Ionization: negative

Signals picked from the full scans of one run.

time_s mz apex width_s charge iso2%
111 267.057 3.1e1 3 - -
111 436.047 1.2e1 5 - -
111 262.026 4.6e0 3 - -
111 773.234 3.5e1 4 - -
111 989.234 1.2e1 3 - -
111 355.973 7.1e0 4 - -
112 988.207 1.7e1 5 - -
112 1177.387 1.5e1 3 - -
112 682.138 6.1e0 4 - -
112 162.991 5.4e0 6 - -
112 102.955 1.1e1 4 - -
112 113.028 7.9e0 3 - -
113 309.126 3.8e1 6 - -
113 102.949 1.1e1 9 - -
113 520.113 8.1e0 5 - -
113 352.008 1.5e1 4 - -
113 119.053 9.1e0 3 - -
113 554.071 7.1e0 3 - -
114 631.188 5.3e1 3 - -
114 565.045 3.5e1 5 - -
114 306.078 3.4e1 3 - -
114 173.879 4.8e0 5 - -
114 1339.415 7.1e1 5 - -
114 632.183 2.0e1 4 - -
114 650.104 6.1e0 5 - -
115 326.112 5.6e1 5 - -
115 229.025 6.1e0 4 - -
116 404.078 5.7e1 5 - -
116 326.117 4.2e1 3 - -
116 330.123 3.5e1 3 - -
116 183.020 1.6e1 3 - -
116 1243.398 3.9e1 3 - -
117 913.256 1.4e1 3 - -
117 179.064 1.3e1 4 - -
118 774.267 4.3e0 4 - -
118 130.091 4.3e1 3 - -
118 629.189 2.6e1 3 - -
118 178.054 2.3e1 5 - -
118 127.051 6.1e0 6 - -
119 516.173 4.3e1 4 - -
119 698.122 1.5e1 4 - -
119 128.035 2.0e1 4 - -
120 1385.430 5.0e1 6 1 -
120 388.057 1.7e1 3 - -
120 1111.342 1.0e1 4 - -
120 155.026 6.1e0 3 - -
121 1080.328 2.6e1 4 1 -
121 612.138 1.1e1 4 - -
122 1008.294 2.6e1 5 - -
122 565.049 2.4e1 7 - -
122 179.059 1.3e1 2 - -
122 1691.541 4.1e1 5 - -
122 661.197 3.2e1 3 - -
122 1548.503 2.7e1 3 - -
122 779.244 1.9e1 5 - -
122 133.052 1.7e1 3 - -
122 447.990 1.2e1 4 - -
123 926.775 3.4e1 7 - -
123 779.225 2.2e1 4 - -
123 186.030 2.1e1 4 - -
123 130.090 5.5e1 3 - -
123 183.017 1.7e1 5 - -
123 1160.371 1.3e1 3 - -
124 360.024 2.1e1 7 - -
124 1746.465 6.1e0 3 - -
124 113.027 2.8e1 12 - -
124 1243.415 1.1e1 7 - -
124 1314.922 7.1e0 4 - -
125 1314.425 1.0e1 5 - -
125 1999.659 9.1e0 4 - -
125 103.920 8.6e0 4 - -
125 1485.442 7.4e0 6 - -
125 1241.380 3.4e1 3 - -
125 534.245 3.3e1 2 - -
125 777.243 3.1e1 3 - -
125 1007.283 3.0e1 4 - -
125 1152.365 2.2e1 2 - -
125 1997.629 1.7e1 5 - -
125 134.992 1.0e1 5 - -
126 152.908 1.1e1 6 - -
126 1232.378 6.8e1 6 2 -
126 1323.401 4.6e1 4 - -
126 1151.848 3.0e1 3 - -
126 1233.869 2.9e1 4 - -
126 1258.833 1.0e1 4 - -
127 137.012 4.5e1 30 - -
127 1412.879 1.1e1 2 - -
127 1386.917 2.8e1 4 - -
127 1304.909 2.3e1 4 - -
127 359.039 2.1e1 5 - -
128 1385.930 6.6e1 5 2 -
128 1305.383 1.9e1 3 - -
128 1538.470 4.1e1 5 2 -
128 392.025 2.7e1 5 - -
128 1540.456 1.7e1 4 - -
128 306.084 1.7e1 3 - -
128 1160.844 1.1e1 3 - -
128 1255.402 7.7e0 5 - -
129 1547.478 1.3e1 5 - -
130 1692.042 3.3e1 3 2 -
